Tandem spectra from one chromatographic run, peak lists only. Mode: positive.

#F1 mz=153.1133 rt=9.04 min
low: 101.011; 117.960; 109.076; 112.036; 135.117; 126.103; 109.101; 107.086
mid: 110.072; 111.080
high: 112.087; 153.113; 136.087; 111.092

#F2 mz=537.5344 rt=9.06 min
low: 300.061
mid: 299.305
high: 282.279; 281.294

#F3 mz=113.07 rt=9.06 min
low: 106.931
high: 113.071

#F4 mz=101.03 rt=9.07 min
mid: 101.079
high: 101.071; 101.035; 101.108

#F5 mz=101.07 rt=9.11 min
mid: 101.079
high: 101.071; 101.035; 101.108

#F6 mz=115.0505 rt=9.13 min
mid: 101.023; 111.084
high: 115.050

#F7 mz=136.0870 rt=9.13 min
low: 119.061; 107.061; 109.011; 108.090; 113.856
high: 136.087; 109.076

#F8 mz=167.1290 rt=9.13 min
low: 107.086; 138.103; 110.084; 126.066; 111.092; 112.087; 121.102
mid: 109.076; 126.103; 124.087; 149.023
high: 125.082; 167.129; 150.102

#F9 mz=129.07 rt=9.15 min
low: 101.071; 111.081; 111.056; 129.067
mid: 111.092
high: 112.095

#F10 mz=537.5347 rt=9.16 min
low: 254.248
mid: 299.305
high: 282.279; 281.295

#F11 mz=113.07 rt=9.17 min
mid: 113.084
high: 113.107; 113.090; 113.071

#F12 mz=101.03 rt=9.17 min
mid: 101.079
high: 101.071; 101.035; 101.108

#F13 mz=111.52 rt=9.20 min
low: 110.071; 111.067
high: 111.092

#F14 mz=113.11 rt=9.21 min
mid: 113.060
high: 113.107; 113.090; 113.071

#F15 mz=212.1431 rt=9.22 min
low: 119.061
mid: 197.132; 124.087
high: 212.143; 120.081; 181.101

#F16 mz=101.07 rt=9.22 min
mid: 101.079
high: 101.071; 101.035; 101.108

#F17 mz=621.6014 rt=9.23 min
high: 282.279; 299.305; 281.295; 211.094

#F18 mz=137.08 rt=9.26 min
low: 110.079; 109.101
mid: 109.065
high: 137.082; 110.072

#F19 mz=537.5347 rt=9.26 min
low: 310.310
mid: 299.305
high: 282.279; 281.295

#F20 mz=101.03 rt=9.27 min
mid: 101.079
high: 101.071; 101.035; 101.108

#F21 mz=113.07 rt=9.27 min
mid: 113.084; 113.060
high: 113.107; 113.090; 113.071

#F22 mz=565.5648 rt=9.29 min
mid: 299.304; 327.336
high: 310.310; 282.279; 281.295; 309.326

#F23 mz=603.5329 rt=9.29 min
mid: 247.241; 151.148; 163.147; 153.127; 165.164
high: 135.117; 121.101; 109.101; 149.132; 603.535; 111.117; 107.086; 123.117; 265.253

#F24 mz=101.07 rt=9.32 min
mid: 101.079
high: 101.071; 101.035; 101.108

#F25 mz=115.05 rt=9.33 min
high: 115.095; 115.050; 115.123; 115.087; 115.076

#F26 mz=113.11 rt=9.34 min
mid: 113.084; 113.060
high: 113.107; 113.090; 113.071

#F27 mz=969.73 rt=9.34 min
mid: 637.475; 567.400; 571.359; 312.297; 311.294
high: 765.524; 853.618; 969.740; 655.488; 863.635; 335.218; 727.504; 541.387; 881.644

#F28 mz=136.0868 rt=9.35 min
low: 121.064; 107.061; 129.839
mid: 119.061
high: 136.087; 109.076

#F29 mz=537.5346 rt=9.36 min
mid: 299.305
high: 282.279; 281.295

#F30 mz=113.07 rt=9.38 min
low: 111.092
high: 113.071

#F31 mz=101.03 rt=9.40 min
mid: 101.079
high: 101.071; 101.035; 101.108

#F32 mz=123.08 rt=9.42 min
low: 123.117
high: 123.079; 123.092

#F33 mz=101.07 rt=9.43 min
mid: 101.079
high: 101.071; 101.035; 101.108

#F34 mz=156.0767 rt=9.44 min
low: 156.080; 115.106
mid: 114.066
high: 110.072; 139.074

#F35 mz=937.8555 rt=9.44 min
low: 435.277; 230.980; 248.991; 231.018; 210.989; 442.309
mid: 937.868; 197.012; 232.996; 198.991
high: 229.001; 214.986; 213.006; 247.012

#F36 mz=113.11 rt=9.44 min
mid: 113.084; 113.060
high: 113.091; 113.107; 113.071

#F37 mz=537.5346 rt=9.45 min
mid: 299.305
high: 282.279; 281.295

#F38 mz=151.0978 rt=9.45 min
low: 123.081; 105.070; 109.065; 109.102; 107.061; 133.101
mid: 124.087; 134.071; 109.076; 107.086
high: 151.098; 111.079; 110.072

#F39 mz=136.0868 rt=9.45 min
low: 109.011; 108.056; 107.061; 121.065
mid: 119.060
high: 136.087; 109.076

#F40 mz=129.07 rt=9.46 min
low: 101.071
mid: 111.092; 111.081
high: 112.095

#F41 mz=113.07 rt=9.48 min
mid: 113.060; 113.084
high: 113.107; 113.090; 113.071

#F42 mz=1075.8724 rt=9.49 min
mid: 325.077; 254.961; 232.996; 254.999
high: 229.001; 601.487; 213.007; 214.986; 171.014; 281.107; 247.012; 267.089; 197.011; 769.673

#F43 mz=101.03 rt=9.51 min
mid: 101.079
high: 101.071; 101.035; 101.108

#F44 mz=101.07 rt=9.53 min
mid: 101.079
high: 101.071; 101.035; 101.108

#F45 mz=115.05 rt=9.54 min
mid: 115.123
high: 115.095; 115.050; 115.075; 115.087

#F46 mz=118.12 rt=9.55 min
high: 118.123; 100.112

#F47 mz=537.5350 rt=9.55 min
mid: 299.305
high: 282.279; 281.295

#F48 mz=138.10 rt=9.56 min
low: 110.072
mid: 111.092
high: 138.102; 121.076

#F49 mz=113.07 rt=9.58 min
mid: 113.084; 113.060
high: 113.107; 113.090; 113.071

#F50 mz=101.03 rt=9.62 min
mid: 101.079
high: 101.071; 101.035; 101.108

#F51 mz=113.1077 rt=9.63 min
mid: 113.060; 113.084
high: 113.107; 113.090; 113.071

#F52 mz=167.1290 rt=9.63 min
low: 126.066; 138.103; 121.101; 136.087
mid: 124.087; 126.102; 149.023; 110.084; 111.092; 112.087
high: 125.082; 167.129; 150.102; 109.076

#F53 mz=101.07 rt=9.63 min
mid: 101.079
high: 101.071; 101.035; 101.108

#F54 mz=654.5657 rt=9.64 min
mid: 123.117; 135.117; 121.101; 265.253; 111.117; 137.132; 149.132
high: 355.284; 409.330; 549.487; 109.101; 381.298; 383.315; 211.205

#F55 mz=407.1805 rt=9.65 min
low: 149.023; 339.152; 273.330; 141.140
mid: 389.170; 338.109; 241.046
high: 269.039; 407.180

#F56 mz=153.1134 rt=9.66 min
low: 117.960; 101.012; 112.036; 135.117; 135.970; 107.086; 109.076; 109.101
mid: 111.092; 110.072; 111.080
high: 112.087; 153.113; 136.087

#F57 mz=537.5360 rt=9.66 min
mid: 299.305
high: 282.279; 281.295

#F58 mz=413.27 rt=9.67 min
mid: 134.035; 363.174
high: 413.265; 301.140; 189.015

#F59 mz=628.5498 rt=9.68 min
low: 183.174; 309.278; 472.263; 289.972
mid: 239.236; 327.253; 111.117; 137.133
high: 355.284; 383.315; 523.471; 109.101; 211.205; 123.117

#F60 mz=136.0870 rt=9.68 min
low: 107.061; 121.064; 121.101; 109.011
mid: 119.061
high: 136.087; 109.076

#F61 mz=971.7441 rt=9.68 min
mid: 319.226; 823.604; 527.368; 687.478; 221.115; 473.360; 639.493; 841.608; 713.499
high: 725.494; 541.386; 613.402; 837.620; 739.507

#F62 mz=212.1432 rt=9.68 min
low: 126.127; 141.859
mid: 197.132
high: 212.143; 120.081; 181.100

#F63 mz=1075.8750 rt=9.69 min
mid: 254.961
high: 229.002; 214.986; 602.487; 770.675; 230.001; 247.012; 213.005; 171.014; 601.483; 197.011; 232.996; 267.089; 281.104

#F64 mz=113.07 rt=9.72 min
low: 107.080
high: 113.071

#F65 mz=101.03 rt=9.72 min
mid: 101.079
high: 101.071; 101.035; 101.108

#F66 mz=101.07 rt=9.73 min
high: 101.071; 101.035; 101.108; 101.079

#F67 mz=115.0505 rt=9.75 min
mid: 106.983; 106.122
high: 115.050

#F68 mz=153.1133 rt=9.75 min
low: 117.960; 111.080; 101.012; 112.035; 109.076; 107.086; 109.102; 135.970; 135.117
mid: 111.092; 110.071
high: 112.087; 153.113; 136.087

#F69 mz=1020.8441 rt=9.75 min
mid: 325.078; 254.962; 267.089; 197.011; 254.999; 240.983; 232.996
high: 229.001; 601.485; 769.672; 214.986; 213.006; 247.011; 281.105

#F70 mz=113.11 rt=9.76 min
low: 101.933
high: 113.107

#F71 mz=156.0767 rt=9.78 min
low: 114.959; 138.102; 115.050; 139.123; 107.882; 151.873
mid: 114.066; 156.079
high: 110.072; 139.074

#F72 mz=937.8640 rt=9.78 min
low: 230.981; 474.079; 217.001; 447.345; 210.989
mid: 198.990; 248.991; 435.279
high: 229.001; 214.986; 213.006; 247.011; 232.996; 197.011

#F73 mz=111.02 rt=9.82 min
low: 110.072; 111.068; 111.057
high: 111.092

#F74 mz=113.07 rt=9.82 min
mid: 113.084; 113.060
high: 113.107; 113.091; 113.071

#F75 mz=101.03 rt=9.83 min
mid: 101.079
high: 101.071; 101.035; 101.108

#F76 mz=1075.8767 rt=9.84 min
mid: 325.077; 254.962; 254.998
high: 229.001; 601.486; 214.986; 247.012; 213.007; 171.014; 197.011; 769.678; 281.105; 267.089; 232.996

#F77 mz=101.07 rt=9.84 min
mid: 101.079
high: 101.071; 101.035; 101.108

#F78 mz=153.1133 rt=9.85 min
low: 111.080; 117.960; 109.076; 101.012; 135.117; 126.103; 135.970; 111.067
mid: 111.092; 110.072; 112.036
high: 112.087; 153.113; 136.087

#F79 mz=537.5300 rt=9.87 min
low: 300.062
mid: 299.305
high: 282.279; 281.294

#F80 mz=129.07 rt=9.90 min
low: 111.081; 101.071
mid: 111.092
high: 112.095

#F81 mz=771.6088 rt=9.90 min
low: 493.386; 467.373; 265.252; 264.176; 303.974; 279.763; 183.020
mid: 577.523; 599.502; 109.102
high: 771.609; 515.370; 489.356; 195.099

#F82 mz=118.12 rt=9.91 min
high: 118.123; 100.112

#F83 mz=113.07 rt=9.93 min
low: 108.012
high: 113.071

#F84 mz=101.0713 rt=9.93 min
mid: 101.079
high: 101.071; 101.035; 101.108

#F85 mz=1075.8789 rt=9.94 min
mid: 281.105; 197.011; 299.079; 283.084; 240.984
high: 229.001; 602.491; 214.986; 213.006; 171.014; 770.677; 601.486; 230.001; 247.012

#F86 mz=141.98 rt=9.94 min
low: 101.071; 112.087; 131.975; 111.092; 124.087; 125.071; 124.050; 118.021
mid: 113.964; 100.957; 125.107
high: 100.051; 118.967; 100.087

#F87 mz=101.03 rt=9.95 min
mid: 101.079
high: 101.071; 101.035; 101.108

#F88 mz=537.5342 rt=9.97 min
low: 299.061
mid: 299.305
high: 282.279; 281.295

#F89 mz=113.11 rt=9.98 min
mid: 113.084; 113.060
high: 113.107; 113.090; 113.071

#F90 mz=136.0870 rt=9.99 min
low: 107.061; 121.064; 108.090
mid: 119.060
high: 136.087; 109.076

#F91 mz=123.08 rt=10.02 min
mid: 123.066; 123.117
high: 123.079; 123.092

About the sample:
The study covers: Homo sapiens, Felis catus
MS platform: qExactive
Study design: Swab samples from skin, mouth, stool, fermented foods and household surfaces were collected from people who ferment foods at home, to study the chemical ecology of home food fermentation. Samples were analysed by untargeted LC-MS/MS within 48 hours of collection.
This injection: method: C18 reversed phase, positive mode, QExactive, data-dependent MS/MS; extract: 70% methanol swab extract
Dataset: Fermentation Festival Samples GNPS
